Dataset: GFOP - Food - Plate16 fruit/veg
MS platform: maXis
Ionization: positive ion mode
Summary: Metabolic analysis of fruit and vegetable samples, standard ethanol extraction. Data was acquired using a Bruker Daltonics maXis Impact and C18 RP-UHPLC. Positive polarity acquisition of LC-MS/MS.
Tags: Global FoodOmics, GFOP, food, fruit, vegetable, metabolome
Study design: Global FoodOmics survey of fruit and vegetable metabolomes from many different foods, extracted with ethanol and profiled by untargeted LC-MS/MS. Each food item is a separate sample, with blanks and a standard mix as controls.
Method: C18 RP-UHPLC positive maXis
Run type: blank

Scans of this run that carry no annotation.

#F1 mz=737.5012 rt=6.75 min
**>33%** 737.5033
**<8%** 599.5063

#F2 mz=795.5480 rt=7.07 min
**>33%** 795.5491
**<8%** 795.4517

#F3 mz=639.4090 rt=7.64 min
**>33%** 639.4092
**<8%** 639.2905

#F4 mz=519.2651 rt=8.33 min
**>33%** 519.2621
**8-33%** 363.1756 / 307.1120 / 364.1798
**<8%** 420.2387 / 308.1122 / 419.2354 / 251.0474 / 252.0505

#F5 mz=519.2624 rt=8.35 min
**>33%** 519.2632
**8-33%** 307.1116 / 363.1715
**<8%** 419.2359 / 364.1957

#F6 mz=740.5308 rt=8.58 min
**>33%** 184.0732 / 599.5060
**8-33%** 600.5090 / 337.2747 / 306.2781 / 601.5103
**<8%** 338.2821 / 317.1749 / 569.4609

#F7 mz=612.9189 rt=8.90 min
**>33%** 612.4172 / 612.9189 / 613.4164

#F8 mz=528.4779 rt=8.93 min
**>33%** 528.4794
**<8%** 414.4109

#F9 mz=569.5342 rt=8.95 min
**>33%** 569.5349
**<8%** 317.2498 / 313.2935 / 331.3025 / 117.0366 / 117.0728 / 195.1203

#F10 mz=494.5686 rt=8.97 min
**>33%** 494.5676
**<8%** 494.4887

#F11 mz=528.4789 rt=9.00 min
**>33%** 528.4795
**<8%** 414.4194

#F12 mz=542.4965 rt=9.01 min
**>33%** 542.4933
**<8%** 540.8696 / 540.3491

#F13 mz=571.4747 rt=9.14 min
**>33%** 571.4738
**8-33%** 121.1015 / 147.1165 / 135.1155 / 261.2223
**<8%** 117.0717 / 107.0865 / 93.0714 / 81.0723 / 97.1005 / 149.1356 / 569.5316 / 109.1033 / 131.0843 / 133.1026 / 123.1155 / 313.2761 / 145.0979 / 243.2071

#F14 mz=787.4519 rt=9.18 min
**>33%** 184.0739 / 787.4515 / 198.9744
**<8%** 509.2226 / 299.1996 / 571.4683 / 599.5070 / 185.0774

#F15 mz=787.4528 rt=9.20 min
**>33%** 787.4504 / 184.0733 / 198.9739
**8-33%** 784.5835
**<8%** 509.2234 / 571.4747 / 599.5037 / 216.9833 / 299.1913 / 185.0728 / 600.5163 / 323.1929 / 785.5874

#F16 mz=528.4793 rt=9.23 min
**>33%** 528.4791
**<8%** 428.4288 / 525.6128

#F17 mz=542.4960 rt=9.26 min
**>33%** 542.4940
**<8%** 428.4273

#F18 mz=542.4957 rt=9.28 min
**>33%** 542.4960
**<8%** 428.4229 / 449.1929

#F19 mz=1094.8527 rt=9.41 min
**>33%** 496.3607 / 1094.8588
**8-33%** 497.3625 / 498.3647

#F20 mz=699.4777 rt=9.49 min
**>33%** 699.4776
**<8%** 175.1356 / 447.2957 / 575.5062

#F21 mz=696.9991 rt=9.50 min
**>33%** 233.1767 / 447.2906 / 389.2511 / 505.3278

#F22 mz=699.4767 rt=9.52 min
**>33%** 699.4786
**<8%** 389.2535 / 175.1328 / 505.3301 / 233.1752 / 575.5031 / 447.2887 / 331.2083

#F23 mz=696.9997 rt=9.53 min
**>33%** 693.4617 / 695.4521 / 447.2935 / 117.0934 / 233.1771 / 389.2520 / 175.1311 / 563.3763 / 694.4590 / 502.3321 / 186.1198 / 331.2099 / 621.4316

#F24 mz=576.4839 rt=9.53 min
**>33%** 576.4783
**8-33%** 574.5196
**<8%** 573.4786 / 337.2106 / 428.4242

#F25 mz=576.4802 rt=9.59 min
**>33%** 576.4804
**<8%** 574.5184 / 502.3381 / 573.4704 / 337.2119

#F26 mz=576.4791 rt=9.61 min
**>33%** 576.4800
**<8%** 573.4818 / 574.5250 / 337.2063 / 478.3260 / 239.2379 / 428.4227

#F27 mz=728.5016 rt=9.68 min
**>33%** 728.4993
**8-33%** 184.0740
**<8%** 117.0922 / 186.1220 / 725.6044 / 505.3334 / 725.5279

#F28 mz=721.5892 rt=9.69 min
**>33%** 721.5855 / 577.5093
**8-33%** 595.4766 / 576.5057 / 578.5195 / 596.4787
**<8%** 575.5034 / 117.0908 / 597.4882 / 621.4182 / 447.2915 / 233.1704 / 107.0864 / 239.2382 / 505.3299 / 264.2422 / 307.2804 / 175.1411 / 389.2502 / 335.2578 / 390.2636 / 599.5090

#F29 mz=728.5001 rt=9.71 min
**>33%** 728.4993
**<8%** 389.2547 / 184.0720 / 117.0918 / 447.2935 / 175.1337 / 679.4638 / 587.5129 / 505.3322 / 186.1263 / 621.4234 / 233.1799 / 563.3550 / 503.3243 / 575.5107 / 157.1004

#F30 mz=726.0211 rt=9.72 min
**>33%** 723.6042 / 175.1335 / 389.2523 / 117.0913 / 447.2958 / 563.3776 / 505.3300 / 596.4750 / 233.1758 / 621.4191 / 313.1978 / 184.0735 / 186.1244 / 597.4843 / 680.4771 / 331.2085
**8-33%** 587.4948 / 273.1880

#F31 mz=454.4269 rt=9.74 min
**>33%** 452.5204 / 270.3173
**8-33%** 184.1332 / 138.1271 / 408.4235 / 436.4182 / 166.1235 / 271.3166
**<8%** 268.3015 / 139.1315 / 121.0999 / 409.4315

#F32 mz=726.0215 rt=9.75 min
**>33%** 337.1044 / 117.0932 / 505.3322 / 596.4721 / 723.6015 / 389.2554 / 447.2977 / 679.4620
**8-33%** 233.1745 / 175.1341 / 338.1072 / 184.0771 / 621.4152 / 563.3819 / 186.1264 / 597.4854 / 115.0770 / 438.4948

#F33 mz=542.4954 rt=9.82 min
**>33%** 542.4948
**<8%** 428.4252 / 442.4390

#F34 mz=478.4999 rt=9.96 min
**>33%** 478.4962
**<8%** 226.2118 / 223.1136

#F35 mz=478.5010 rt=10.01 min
**>33%** 478.4995
**8-33%** 226.2180
**<8%** 475.4275 / 254.2477 / 476.4260

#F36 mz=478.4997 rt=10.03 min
**>33%** 478.4995
**8-33%** 226.2159
**<8%** 171.0134

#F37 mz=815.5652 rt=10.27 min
**>33%** 815.5615
**<8%** 184.0746 / 591.4974 / 505.3385 / 447.2933 / 186.1206 / 563.3773 / 117.0929 / 679.4622 / 389.2510 / 157.1070 / 680.4675 / 621.4181 / 631.5620 / 371.2361 / 795.5392 / 592.4954 / 737.5021 / 564.3858 / 575.5081 / 233.1772 / 87.0461

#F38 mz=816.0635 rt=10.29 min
**>33%** 816.0642
**<8%** 814.5541 / 563.3802 / 621.4184 / 184.0740 / 447.2941 / 591.5013 / 175.1328 / 505.3389 / 389.2572 / 622.4235 / 795.5517 / 117.0913 / 679.4573 / 737.5081 / 186.1236 / 157.1033 / 506.3380 / 244.1620 / 629.5510 / 796.5599 / 233.1769

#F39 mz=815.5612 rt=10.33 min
**>33%** 815.5618
**<8%** 505.3341 / 117.0920 / 621.4166 / 447.2952 / 563.3851 / 184.0724 / 389.2534 / 737.5048 / 679.4558 / 157.1042 / 186.1236 / 591.4977 / 175.1345 / 680.4669 / 313.1988 / 795.5482 / 233.1727 / 506.3359 / 796.5389 / 331.2073 / 244.1636

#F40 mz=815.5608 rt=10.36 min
**>33%** 815.5616
**<8%** 447.2962 / 679.4572 / 621.4201 / 505.3339 / 737.5050 / 563.3786 / 175.1327 / 389.2483 / 591.4966 / 186.1249 / 184.0752 / 157.1061 / 622.4192 / 117.0934 / 795.5461 / 215.1412 / 506.3373 / 592.4962 / 233.1698 / 331.2234 / 244.1669

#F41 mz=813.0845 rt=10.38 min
**>33%** 184.0735
**8-33%** 185.0762 / 447.2919 / 621.4227 / 679.4617 / 505.3386 / 186.1264 / 175.1303 / 737.5115 / 591.4988 / 563.3732 / 809.5939 / 99.0814 / 389.2516 / 810.5966 / 157.1048 / 795.5428
**<8%** 117.0921 / 233.1766 / 115.0757 / 680.4645 / 564.3840

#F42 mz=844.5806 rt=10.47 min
**>33%** 844.5831
**<8%** 389.2493 / 186.1260 / 621.4227 / 117.0925 / 737.5049 / 679.4532 / 571.4737 / 563.3862 / 273.1900 / 233.1725 / 175.1322 / 505.3367 / 447.2851 / 157.1066 / 215.1436 / 564.3878 / 795.5507 / 337.0994 / 244.1690 / 445.2728 / 622.4225

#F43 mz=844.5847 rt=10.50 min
**>33%** 844.5829
**<8%** 679.4659 / 389.2546 / 447.2948 / 505.3389 / 117.0920 / 186.1231 / 563.3771 / 621.4232 / 175.1337 / 680.4656 / 737.5049 / 795.5446 / 157.1050 / 291.2213 / 115.0767 / 564.3818 / 571.4725 / 215.1432 / 331.2164 / 448.2911 / 506.3307

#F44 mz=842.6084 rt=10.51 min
**>33%** 447.2940 / 389.2524 / 679.4559 / 563.3763 / 505.3362 / 117.0925 / 621.4185 / 737.4948 / 186.1259 / 175.1318 / 157.1056 / 839.4938
**8-33%** 115.0780 / 233.1753 / 564.3760 / 795.5485 / 291.2190 / 680.4628 / 313.1982 / 87.0422 / 99.0813 / 506.3421

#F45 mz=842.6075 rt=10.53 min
**>33%** 505.3336 / 175.1335 / 621.4211 / 563.3744 / 679.4646 / 389.2564 / 447.2917 / 737.5032 / 157.1026 / 215.1451 / 186.1242 / 313.2007 / 157.1239 / 795.5445 / 564.3871 / 117.0897 / 244.1631 / 622.4288
**8-33%** 390.2558 / 445.2781 / 233.1763 / 680.4648

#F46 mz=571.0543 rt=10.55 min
**>33%** 571.0503
**8-33%** 447.2907 / 109.1019
**<8%** 569.0534 / 389.2532 / 145.1002 / 568.7128 / 83.0852 / 105.0711 / 147.1201 / 569.4375 / 157.1026 / 175.1522 / 505.3321 / 409.2676 / 371.2421

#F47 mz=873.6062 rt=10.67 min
**>33%** 873.6022
**8-33%** 870.5640 / 593.2771 / 594.2833 / 871.5597
**<8%** 869.5606 / 184.0747 / 533.2590 / 563.3796 / 592.2644 / 117.0924 / 737.5010 / 621.4157 / 534.2625 / 99.0829 / 175.1335 / 157.1035 / 447.2922 / 186.1244 / 505.3437 / 157.1211 / 595.2849

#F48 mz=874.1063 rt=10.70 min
**>33%** 874.1055
**8-33%** 872.5895 / 870.5615
**<8%** 871.5731 / 594.2834 / 593.2753 / 621.4223 / 117.0909 / 679.4681 / 184.0724 / 534.2616 / 505.3396 / 447.2891 / 175.1353 / 737.5015 / 795.5475 / 273.1873 / 853.5865 / 186.1229 / 563.3779 / 533.2526 / 872.1253

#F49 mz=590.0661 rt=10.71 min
**>33%** 590.0665
**<8%** 447.2968 / 588.5239 / 409.2650 / 310.3083 / 506.3421 / 563.3794 / 400.7621 / 467.3109 / 587.5402 / 313.1983

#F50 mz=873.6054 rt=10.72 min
**>33%** 873.6024
**8-33%** 870.5654
**<8%** 593.2748 / 594.2778 / 871.5728 / 505.3333 / 447.2946 / 117.0928 / 737.5048 / 563.3718 / 592.2743 / 869.5560 / 679.4623 / 621.4185 / 389.2480 / 533.2517 / 175.1346 / 534.2562 / 184.0712 / 157.1208 / 233.1750 / 680.4624

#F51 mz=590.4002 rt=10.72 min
**>33%** 590.4005
**<8%** 563.3829 / 447.2922 / 409.2683 / 389.2454 / 505.3342 / 117.0917 / 588.5378 / 232.1156 / 587.0677 / 165.1251

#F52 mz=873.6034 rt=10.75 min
**>33%** 873.6036
**<8%** 870.5620 / 593.2759 / 505.3395 / 621.4194 / 563.3799 / 871.5703 / 447.2933 / 389.2538 / 795.5381 / 175.1352 / 737.5059 / 157.1029 / 594.2847 / 679.4655 / 186.1268 / 853.5867 / 869.5561 / 533.2563 / 117.0925 / 534.2591 / 871.1267

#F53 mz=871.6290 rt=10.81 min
**>33%** 869.5587 / 593.2759
**8-33%** 592.2647 / 505.3362 / 533.2601 / 563.3749 / 594.2803 / 117.0908 / 737.5013 / 447.2975 / 157.1046 / 679.4597 / 621.4209 / 184.0696 / 389.2498 / 233.1796 / 738.5121 / 869.3876 / 175.1333 / 186.1242 / 795.5540 / 190.8996

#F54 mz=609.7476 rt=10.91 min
**>33%** 609.7476
**<8%** 389.2497 / 563.3835 / 447.2978 / 505.3352 / 438.2920 / 282.2685 / 308.2963 / 467.8137 / 117.0910 / 331.2063 / 380.2455 / 175.1323 / 313.1980 / 496.3182

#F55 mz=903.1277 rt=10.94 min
**>33%** 903.1265
**<8%** 901.6134 / 737.5013 / 117.0914 / 563.3712 / 447.2953 / 679.4626 / 505.3362 / 621.4205 / 795.5449 / 389.2496 / 186.1260 / 157.1000 / 215.1425 / 157.1233 / 99.0831 / 175.1326 / 680.4678 / 738.5110 / 273.1888 / 115.0770 / 853.5888

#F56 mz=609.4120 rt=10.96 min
**>33%** 609.4122
**<8%** 389.2493 / 447.2934 / 438.2922 / 505.3371 / 467.3084 / 351.2219 / 310.3110 / 563.3727 / 496.8409 / 313.2049 / 496.3375 / 506.3378 / 438.7948 / 175.1310 / 380.2497 / 429.2825 / 445.2714 / 371.2351 / 203.0540 / 380.2311 / 487.3212

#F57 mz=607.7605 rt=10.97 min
**>33%** 447.2952 / 505.3304 / 117.0920 / 175.1340 / 438.2885 / 371.2381 / 389.2524 / 563.3776 / 604.5118 / 313.2021 / 380.2476 / 390.2574
**8-33%** 429.2879 / 409.2658 / 605.4329 / 351.2257 / 525.3546 / 496.3317 / 487.8297 / 410.2640 / 467.3062 / 605.5121

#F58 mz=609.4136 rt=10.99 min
**>33%** 609.4136
**<8%** 447.2917 / 389.2538 / 505.3381 / 409.2663 / 563.3838 / 496.3287 / 380.2456 / 438.2892 / 313.1980 / 525.3412 / 448.2957 / 466.2980 / 186.1245 / 467.8133 / 564.3879 / 371.2434 / 438.7938 / 331.2051 / 467.3151 / 400.2511 / 342.2172

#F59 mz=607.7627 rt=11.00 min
**>33%** 505.3378 / 447.2941 / 389.2525 / 467.3089 / 380.2447 / 605.4277 / 563.3810 / 342.2151 / 409.2712 / 506.3399 / 438.2947 / 604.5068 / 186.1244 / 175.1334 / 351.2255
**8-33%** 331.2101 / 438.7913 / 282.2812 / 605.5330 / 273.1690 / 525.3514

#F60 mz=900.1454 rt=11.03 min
**>33%** 679.4667 / 563.3792 / 621.4195 / 447.2905 / 505.3326 / 389.2490 / 186.1241 / 737.5017 / 157.1039 / 175.1341 / 795.5467 / 117.0924 / 244.1644 / 680.4654 / 273.1903 / 157.1233 / 738.5190 / 448.3024 / 900.1423 / 233.1756 / 331.2353 / 506.3343

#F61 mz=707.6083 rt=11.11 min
**>33%** 707.6066 / 705.5941
**8-33%** 705.4675 / 203.0516
**<8%** 595.4766 / 190.8999 / 115.9643

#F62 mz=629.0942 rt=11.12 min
**>33%** 629.0952
**<8%** 389.2519 / 447.2889 / 117.0908 / 496.3261 / 409.2670 / 438.7864 / 585.5332 / 505.3326 / 380.2499 / 331.2090 / 409.7656 / 513.2552 / 438.2885 / 561.3599 / 563.3803 / 622.4332

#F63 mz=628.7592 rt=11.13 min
**>33%** 628.7610
**<8%** 447.2953 / 563.3782 / 621.4210 / 389.2490 / 496.3344 / 505.3370 / 467.8085 / 513.2598 / 351.2256 / 115.0771 / 409.2747 / 583.3895 / 409.7706 / 467.3124 / 331.2095 / 626.3892 / 612.4227 / 495.8307 / 622.4223 / 345.0623 / 620.4149
